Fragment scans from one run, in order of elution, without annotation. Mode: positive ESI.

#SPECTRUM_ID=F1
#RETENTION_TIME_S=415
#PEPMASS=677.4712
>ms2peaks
162.928 7
237.009 5
261.070 4
276.923 5
277.069 5
280.119 6
297.193 4
308.777 8
324.945 7
332.110 5
335.149 6
371.880 5
401.071 5
421.124 6
459.164 5
464.078 4
467.152 5
467.962 7
480.164 5
481.262 12
537.391 7
537.458 8
538.381 7
579.480 4
597.313 4
611.931 7
615.540 5
626.277 5
631.393 5
664.420 5
668.366 5
672.984 5
674.405 4
675.351 8
675.455 4
677.480 100

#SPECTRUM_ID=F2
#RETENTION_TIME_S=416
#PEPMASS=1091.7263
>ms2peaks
169.023 12
240.961 22
242.938 11
242.958 11
243.935 11
303.828 11
315.235 10
363.955 9
383.846 12
385.181 10
409.147 56
410.153 13
411.149 20
412.152 9
420.489 10
439.326 9
470.298 9
481.185 10
504.173 14
508.800 11
516.882 9
517.253 9
537.395 11
562.998 11
573.344 9
577.335 100
577.689 9
578.343 45
579.329 76
580.151 9
580.332 27
580.381 15
581.263 9
581.355 11
897.403 10
959.099 9

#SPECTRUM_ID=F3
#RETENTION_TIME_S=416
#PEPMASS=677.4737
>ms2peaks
120.081 7
159.927 6
195.090 8
241.006 5
249.955 8
270.915 7
281.132 8
292.038 7
292.910 6
308.166 5
324.049 9
324.326 6
329.110 8
337.068 7
362.681 6
371.152 6
406.836 7
472.217 6
489.693 5
493.275 5
499.203 5
537.391 5
538.401 11
539.389 11
539.421 5
556.387 8
589.020 9
590.151 6
603.052 6
608.868 5
624.152 6
625.660 6
640.548 5
671.236 5
673.837 6
677.479 100

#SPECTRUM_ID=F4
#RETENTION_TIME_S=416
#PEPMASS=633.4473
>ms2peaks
160.938 4
231.950 8
294.079 2
321.157 9
359.878 8
378.209 2
379.108 9
379.786 3
387.184 8
405.148 6
411.272 6
434.185 10
437.237 13
467.721 4
470.333 9
501.670 6
537.374 8
542.147 5
544.299 10
547.503 3
555.205 8
563.154 7
563.381 13
582.104 6
588.952 8
594.714 11
598.900 10
622.269 6
625.207 2
631.418 4
633.454 100

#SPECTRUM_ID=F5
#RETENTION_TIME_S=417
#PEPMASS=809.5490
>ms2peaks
107.965 16
158.972 15
211.938 18
224.240 17
226.953 27
274.069 17
276.060 15
291.063 18
302.054 18
313.958 18
320.067 28
403.157 23
404.122 23
437.959 17
471.024 16
523.204 20
537.398 44
538.411 16
549.125 14
574.108 33
577.111 14
577.240 14
578.106 15
594.122 15
602.127 14
603.443 14
605.097 14
686.471 18
703.169 18
705.211 16
723.212 14
724.229 16
804.929 15
806.301 15
807.238 29
809.552 100

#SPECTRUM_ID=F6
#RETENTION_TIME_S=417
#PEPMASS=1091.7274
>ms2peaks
121.093 14
131.172 18
168.933 21
186.954 16
240.961 36
241.980 12
242.958 24
248.196 14
248.984 14
268.265 16
303.894 12
306.108 13
370.010 17
409.148 46
409.800 13
411.090 14
411.151 15
425.192 17
431.114 13
534.063 12
537.395 20
539.393 12
556.646 13
577.334 100
578.327 20
578.337 30
579.332 52
579.801 12
580.339 24
581.288 12
581.332 19
581.373 14
587.186 14
697.171 12
845.270 13
957.775 13

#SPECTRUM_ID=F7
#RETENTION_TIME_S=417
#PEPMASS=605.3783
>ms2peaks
128.952 9
129.985 18
158.947 19
197.981 22
225.096 15
226.949 17
233.182 18
238.080 14
247.163 12
268.944 13
271.066 15
281.012 24
297.149 25
327.113 9
343.316 15
346.136 14
363.177 14
366.031 14
394.218 7
446.973 16
451.131 15
499.292 11
537.395 100
538.400 42
539.383 15
539.440 13
544.337 19
548.645 19
571.126 9
574.093 13
602.378 14
602.476 10
603.408 34
603.456 18
603.536 10
605.371 26

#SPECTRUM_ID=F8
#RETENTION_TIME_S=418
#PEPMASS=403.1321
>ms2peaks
241.076 10
242.084 66
243.089 19
244.094 3
247.051 4
252.074 3
257.098 4
258.075 5
259.076 4
262.060 4
263.068 4
273.049 22
274.058 100
275.063 38
276.072 10
277.072 5
283.062 25
284.061 5
290.072 6
291.060 14
292.067 39
293.072 8
294.073 4
301.068 8
302.058 5
303.057 3
303.091 3
306.030 6
315.081 5
324.038 9
325.097 5
329.103 6
339.099 5
352.034 4
357.133 4
403.136 6

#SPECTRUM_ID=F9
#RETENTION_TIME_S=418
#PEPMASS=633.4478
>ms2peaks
158.965 64
180.988 71
203.216 62
236.994 69
257.194 47
271.152 73
290.219 42
311.298 60
337.164 62
339.254 55
350.318 76
351.187 35
356.860 42
375.806 42
376.208 60
400.109 100
508.572 51
520.146 33
538.419 38
541.346 71
563.386 73
573.322 69
593.197 33
594.278 65
598.409 85
627.948 36
629.530 64
629.775 36
630.474 35
631.029 76
631.154 69

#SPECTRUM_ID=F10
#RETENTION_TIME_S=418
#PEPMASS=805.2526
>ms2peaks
187.941 15
266.336 16
274.060 37
276.076 16
291.060 14
293.070 17
302.051 19
302.073 14
320.064 22
320.826 14
331.078 16
386.194 14
403.134 30
461.172 15
477.369 15
492.878 14
537.110 17
537.403 24
550.101 14
574.122 31
577.174 20
602.115 33
603.117 22
604.125 24
620.125 18
621.079 16
621.128 23
632.209 15
660.184 19
703.197 21
704.209 27
705.198 14
721.199 17
722.180 14
722.223 19
805.263 100

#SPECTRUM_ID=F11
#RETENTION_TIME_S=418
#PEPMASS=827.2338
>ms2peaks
107.082 15
129.985 14
170.962 18
173.902 12
182.894 15
226.964 23
294.056 15
301.229 13
302.037 11
311.266 11
315.190 14
404.127 14
405.124 17
415.079 11
425.122 100
425.985 11
426.117 47
427.107 18
466.160 18
475.792 12
537.397 41
538.373 19
569.145 14
570.723 18
592.140 14
593.114 11
623.095 12
658.137 16
721.170 13
723.173 12
752.617 15
824.251 13
824.545 15
825.300 13
825.521 25
827.238 70

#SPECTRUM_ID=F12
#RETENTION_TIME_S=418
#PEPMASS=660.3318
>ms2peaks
164.973 4
174.969 4
213.770 6
252.087 4
274.060 9
275.061 13
276.065 5
283.061 11
284.066 5
292.069 14
293.075 8
298.076 6
302.059 5
310.094 5
321.063 4
339.097 14
340.088 6
342.270 5
353.095 10
357.129 7
361.106 5
361.651 5
403.136 100
403.213 4
404.136 28
404.318 5
405.143 8
539.134 5
549.111 6
565.134 4
574.125 8
575.133 6
589.465 4
592.131 21
593.119 7
594.098 6

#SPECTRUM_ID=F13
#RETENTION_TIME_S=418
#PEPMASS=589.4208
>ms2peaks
128.955 87
143.020 70
153.095 76
194.005 78
219.105 74
223.065 74
264.750 48
272.934 48
283.249 69
303.083 87
327.228 72
352.351 70
363.273 19
381.981 61
386.174 74
392.304 57
393.202 82
393.243 98
401.252 59
404.151 93
420.086 41
433.112 82
437.527 41
450.316 52
458.193 100
469.363 85
527.433 69
554.367 69
580.392 31
580.886 54
586.680 57
587.376 80

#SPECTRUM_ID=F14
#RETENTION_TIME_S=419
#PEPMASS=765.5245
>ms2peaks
184.891 18
197.978 19
224.232 11
226.919 9
230.205 10
248.087 8
250.163 19
251.140 18
278.068 18
336.930 13
365.876 24
404.299 13
408.235 15
434.144 17
455.738 14
465.228 10
483.345 16
511.332 24
536.159 17
537.388 53
538.397 25
539.385 16
539.416 14
540.337 3
540.389 19
552.760 5
592.320 13
600.154 14
601.422 9
623.825 18
724.118 6
741.509 13
754.059 4
765.532 100

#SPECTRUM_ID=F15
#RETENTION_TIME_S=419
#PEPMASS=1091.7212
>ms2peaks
142.943 24
168.935 16
240.201 15
240.962 33
244.940 16
278.964 15
279.320 28
307.081 17
371.170 23
409.151 63
410.157 44
411.146 33
456.823 19
511.305 18
513.819 16
522.477 16
524.973 25
527.132 17
529.218 15
530.785 20
540.379 16
552.831 17
577.331 100
578.332 60
579.150 23
579.335 46
579.401 22
580.329 16
580.468 15
581.321 18
581.350 16
582.330 15
805.274 16
884.147 16
1025.078 17
1052.138 17

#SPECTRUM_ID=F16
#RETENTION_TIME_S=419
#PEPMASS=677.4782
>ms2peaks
115.111 6
135.002 11
159.123 7
178.970 19
208.056 13
294.240 16
333.149 16
360.275 7
371.152 13
377.254 12
410.897 9
445.279 8
475.289 12
476.270 12
536.785 8
537.398 28
538.395 11
539.380 14
539.422 11
589.446 9
590.964 14
592.111 18
620.102 8
631.435 13
648.421 11
673.895 11
675.513 9
677.484 100

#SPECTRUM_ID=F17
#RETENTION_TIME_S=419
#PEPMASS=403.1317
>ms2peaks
108.106 10
181.127 10
229.073 15
236.755 11
241.077 16
242.084 57
243.087 40
260.083 14
269.832 12
273.049 21
274.056 71
275.061 58
276.069 37
283.062 41
284.069 16
290.048 17
291.062 42
292.068 100
293.067 21
294.064 17
297.224 13
301.069 39
303.084 15
304.091 11
308.050 21
311.072 10
312.295 10
317.086 18
328.102 14
383.141 12
403.131 15

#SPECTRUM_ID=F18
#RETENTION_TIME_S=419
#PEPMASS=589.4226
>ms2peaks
138.917 5
145.028 5
162.147 2
236.920 7
277.908 6
306.832 6
307.799 5
339.880 3
351.387 4
376.207 6
383.987 3
385.173 6
386.080 7
388.669 5
393.191 4
393.218 5
394.209 3
394.273 4
404.158 4
406.976 5
408.161 4
450.189 4
452.226 4
466.116 3
502.789 4
508.755 3
512.200 6
513.994 3
534.449 3
543.366 3
558.092 5
572.911 4
584.906 4
587.422 5
589.428 100

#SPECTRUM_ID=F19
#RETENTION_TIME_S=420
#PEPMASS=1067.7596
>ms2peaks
175.965 15
252.966 14
313.186 28
314.173 13
335.867 17
345.902 23
372.802 14
385.177 13
385.224 17
395.823 13
426.111 13
443.801 16
503.718 12
512.164 26
536.683 14
537.246 22
537.394 33
539.403 17
552.435 16
552.638 17
552.689 16
553.371 100
553.602 15
554.378 53
555.228 13
555.339 21
555.388 53
556.278 16
556.359 13
556.392 28
591.452 15
740.857 23
791.752 18
827.243 18
985.593 13
1035.508 13

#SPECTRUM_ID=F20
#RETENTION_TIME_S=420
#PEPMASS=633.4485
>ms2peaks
200.859 24
213.950 3
224.097 15
226.948 24
231.947 17
239.094 21
254.964 20
262.026 22
283.265 8
315.893 22
329.131 25
357.143 27
364.358 3
394.115 14
395.238 14
432.010 22
433.205 22
466.142 16
509.191 20
540.841 9
563.385 14
587.446 16
592.338 33
604.485 8
616.706 14
620.627 12
625.749 11
631.352 9
631.432 7
631.518 23
633.457 100

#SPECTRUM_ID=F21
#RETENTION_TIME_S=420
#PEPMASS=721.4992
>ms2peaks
138.081 15
145.114 13
273.295 8
301.809 4
324.157 13
342.885 8
357.890 14
379.910 10
385.173 7
396.263 9
403.183 12
439.138 6
446.703 9
453.166 4
483.673 9
489.340 6
495.758 10
534.822 5
537.382 11
537.409 12
538.409 8
547.098 3
592.134 9
601.138 5
625.560 7
658.268 9
708.461 12
716.776 4
718.781 6
719.827 5
721.506 100

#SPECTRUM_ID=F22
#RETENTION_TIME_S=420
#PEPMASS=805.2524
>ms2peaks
133.025 38
158.959 44
204.987 40
226.953 56
234.988 35
236.981 40
255.060 42
261.176 32
263.026 33
291.124 31
294.134 47
320.060 49
325.229 45
328.940 37
352.836 36
399.236 34
403.129 37
422.753 29
449.201 34
531.788 40
537.399 100
538.403 38
539.416 40
545.377 35
574.079 35
574.119 37
574.169 40
577.221 46
578.354 42
602.100 33
620.131 28
702.942 30
703.193 35
751.333 39
770.018 52
801.476 35

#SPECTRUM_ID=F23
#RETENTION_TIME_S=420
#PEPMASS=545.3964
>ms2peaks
107.969 9
120.973 12
132.986 7
160.030 10
162.935 9
164.926 10
167.039 7
178.945 7
180.947 9
218.996 7
222.114 8
223.969 11
231.138 7
233.021 11
234.973 7
240.966 9
244.905 11
255.219 8
323.004 7
329.117 11
335.120 7
339.895 10
346.058 9
347.121 9
349.191 7
371.815 8
396.287 6
409.163 6
424.486 7
465.094 7
466.804 7
509.159 7
510.202 10
543.120 6
543.686 7
545.401 100

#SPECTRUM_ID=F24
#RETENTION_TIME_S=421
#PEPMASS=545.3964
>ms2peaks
120.997 9
142.943 6
160.978 9
162.933 6
162.984 5
184.783 5
189.044 5
190.945 7
194.923 7
200.873 7
218.925 5
219.000 12
226.945 5
230.796 5
232.936 6
236.923 6
241.204 6
261.041 5
271.223 6
277.802 9
287.050 6
289.064 6
305.158 5
329.117 6
332.113 6
349.193 13
356.198 5
389.839 5
403.143 13
477.403 8
509.150 10
541.822 5
543.037 5
543.236 5
543.384 5
545.401 100

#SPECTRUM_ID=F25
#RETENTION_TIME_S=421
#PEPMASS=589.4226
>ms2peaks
143.018 15
197.206 19
211.231 15
239.094 34
253.888 14
281.296 14
282.301 18
309.330 16
343.294 14
350.970 19
353.401 8
354.071 11
358.007 19
385.181 14
400.115 3
407.205 14
423.359 14
463.345 8
473.220 13
525.373 5
525.738 7
554.389 14
582.834 7
587.431 13
589.430 100

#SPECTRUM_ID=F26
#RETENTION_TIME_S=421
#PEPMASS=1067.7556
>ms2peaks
165.146 15
226.957 35
312.105 14
313.184 24
351.794 17
355.301 20
357.284 15
379.933 13
385.333 14
388.775 15
397.873 18
417.840 14
453.883 15
456.858 18
484.277 19
489.296 14
536.171 14
537.382 24
538.392 15
541.677 20
548.999 14
551.417 50
552.412 17
553.363 91
553.471 14
554.367 100
555.251 33
555.269 17
555.278 22
555.368 36
556.269 14
556.330 17
556.373 21
558.370 25
667.512 16
720.025 13

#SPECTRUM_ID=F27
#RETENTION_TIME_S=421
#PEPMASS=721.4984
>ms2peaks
156.996 75
161.825 9
162.918 96
206.028 67
260.849 56
271.794 38
339.161 76
355.856 95
371.163 33
394.012 35
397.099 47
403.123 100
410.868 42
420.420 38
467.049 51
482.828 62
485.188 67
537.387 73
566.114 84
573.969 69
577.359 15
592.735 16
606.316 47
622.428 85
658.733 38
670.761 55
685.459 58
692.679 29
713.423 24
717.698 27
717.954 22
719.288 53
719.341 60

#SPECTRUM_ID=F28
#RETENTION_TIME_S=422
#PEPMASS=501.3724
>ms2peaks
128.950 5
139.079 2
173.905 8
199.235 7
199.794 5
212.089 7
222.961 11
227.183 10
229.221 2
267.119 5
277.023 5
306.154 7
341.049 5
354.919 7
358.155 7
379.151 8
401.371 2
411.369 6
427.699 3
438.510 3
444.288 7
444.725 8
459.306 6
479.319 7
497.240 2
499.061 3
501.376 100

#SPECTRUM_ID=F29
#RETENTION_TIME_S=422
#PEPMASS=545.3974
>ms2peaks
162.934 100
180.957 47
181.927 30
181.975 47
182.940 45
190.943 30
194.929 38
202.975 48
216.992 37
222.993 27
234.943 33
247.014 47
248.027 33
255.935 43
262.968 30
271.817 30
291.080 39
330.104 54
331.117 35
339.041 29
349.209 46
363.853 35
368.320 39
403.136 27
406.146 50
435.065 33
454.146 33
489.209 32
491.055 46
491.143 25
500.895 41
509.156 32
511.161 36
537.284 44
543.358 36
543.414 32

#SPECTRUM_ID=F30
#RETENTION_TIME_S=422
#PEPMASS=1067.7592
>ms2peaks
184.889 8
233.910 7
264.951 9
281.938 9
326.059 7
353.290 7
388.890 7
399.189 8
429.199 7
453.375 7
454.168 9
457.729 7
494.776 9
514.835 7
517.018 7
519.701 6
537.131 8
537.396 16
537.482 7
544.718 7
546.517 10
550.362 9
551.405 9
551.689 6
552.430 8
553.371 100
554.374 33
554.414 7
555.271 19
555.364 15
556.280 12
556.366 10
556.426 7
694.919 9
699.780 8
793.070 9

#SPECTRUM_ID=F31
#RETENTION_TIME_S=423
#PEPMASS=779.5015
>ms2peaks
125.034 38
161.117 43
203.900 33
211.979 44
219.088 37
263.110 31
265.096 36
267.126 24
271.122 35
334.228 33
341.369 29
361.666 18
385.178 23
440.212 15
446.973 25
532.570 30
537.367 46
537.410 31
538.392 24
544.876 29
548.865 33
573.736 28
580.334 18
760.187 26
774.001 8
777.388 21
777.554 29
779.512 100

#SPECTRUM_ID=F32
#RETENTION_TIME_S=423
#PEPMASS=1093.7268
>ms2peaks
171.926 13
221.116 9
240.938 9
240.965 17
242.960 20
252.875 10
290.039 10
386.186 10
392.142 8
404.023 10
409.152 27
410.146 11
411.143 27
437.735 10
441.925 9
454.142 8
488.826 10
489.213 9
537.382 10
538.394 15
575.358 8
576.648 8
576.978 8
577.340 100
577.427 11
577.469 11
577.643 9
578.343 32
579.330 47
580.337 25
581.329 9
581.898 9
582.028 9
794.590 8
811.493 10
835.744 9

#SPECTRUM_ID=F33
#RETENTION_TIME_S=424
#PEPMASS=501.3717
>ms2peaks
111.119 11
116.111 8
158.965 7
166.985 8
171.069 11
180.154 6
192.114 9
192.920 4
255.124 8
270.883 7
274.185 10
306.168 7
325.988 4
445.237 9
477.404 4
477.548 5
483.888 4
496.065 5
497.161 2
499.429 8
501.377 100

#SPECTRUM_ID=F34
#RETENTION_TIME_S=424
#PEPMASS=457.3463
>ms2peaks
162.109 77
169.135 92
178.938 67
254.003 90
266.183 65
300.221 63
313.198 71
321.986 54
339.335 71
370.210 38
434.759 56
435.186 100
454.312 56

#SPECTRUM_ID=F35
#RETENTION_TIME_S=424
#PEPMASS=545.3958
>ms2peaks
164.933 58
175.156 19
181.053 34
187.096 20
214.190 23
216.128 19
217.982 25
218.982 23
226.161 24
234.961 24
237.046 23
241.034 25
242.957 25
247.004 19
254.965 25
255.219 22
276.060 23
276.944 19
288.208 29
289.040 23
311.301 19
328.963 17
329.114 23
353.271 21
404.164 16
410.756 19
441.148 19
476.796 19
509.125 20
509.179 21
510.181 33
514.230 17
529.369 17
541.495 16
543.446 20
545.404 100

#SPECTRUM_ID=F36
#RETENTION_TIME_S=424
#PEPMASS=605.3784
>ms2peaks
143.005 26
146.940 32
149.061 27
161.016 26
182.903 29
184.889 29
190.050 38
191.105 22
219.884 38
226.949 28
232.955 28
247.035 37
247.163 23
252.964 28
287.192 21
310.161 31
310.322 35
315.190 33
323.212 23
324.097 38
329.024 23
353.357 43
354.342 28
363.774 26
388.176 32
430.833 26
461.343 29
530.148 34
536.800 31
537.399 91
538.408 100
538.461 22
539.417 21
541.509 23
603.413 29
603.449 32

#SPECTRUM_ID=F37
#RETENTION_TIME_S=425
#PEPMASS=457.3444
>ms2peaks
99.139 4
135.108 10
147.111 10
184.894 10
207.021 7
216.983 11
228.048 8
261.154 10
368.198 8
386.108 9
396.117 7
399.181 10
414.439 8
441.327 10
453.803 13
457.349 100

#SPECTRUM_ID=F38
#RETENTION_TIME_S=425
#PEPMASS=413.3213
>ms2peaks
147.126 23
168.129 3
217.109 27
225.013 26
289.192 9
292.062 28
293.053 21
297.269 11
302.359 29
307.775 19
329.089 25
352.127 13
371.171 21
408.770 10
413.323 100

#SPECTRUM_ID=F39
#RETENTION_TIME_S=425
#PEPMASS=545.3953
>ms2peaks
99.937 71
107.967 69
159.007 66
162.929 69
169.031 71
180.945 66
182.945 64
194.918 56
216.998 90
218.998 75
220.000 51
220.974 58
232.915 88
233.004 75
234.964 69
236.951 54
238.971 49
254.964 63
257.169 54
259.033 51
260.017 100
261.037 83
285.938 54
319.146 51
323.183 64
336.116 51
385.275 51
403.143 73
413.216 68
466.199 53
467.308 58
486.237 58
487.116 71
489.896 51
523.482 63
543.395 59

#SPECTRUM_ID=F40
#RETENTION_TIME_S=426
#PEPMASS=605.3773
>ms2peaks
129.985 16
135.002 18
153.085 21
158.970 22
236.985 20
265.855 17
304.901 5
307.258 20
310.315 18
323.828 16
369.199 21
375.170 17
381.211 21
389.329 34
537.237 20
537.398 100
538.262 14
538.399 66
539.403 32
540.402 10
542.078 8
603.399 31

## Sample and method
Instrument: maXis
Run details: run type: standard; material: natural product library compound MLS001160036; method: Bruker maXis qTOF, positive ESI, C18 reversed phase LC-MS/MS
Dataset: NIH Natural Products Library
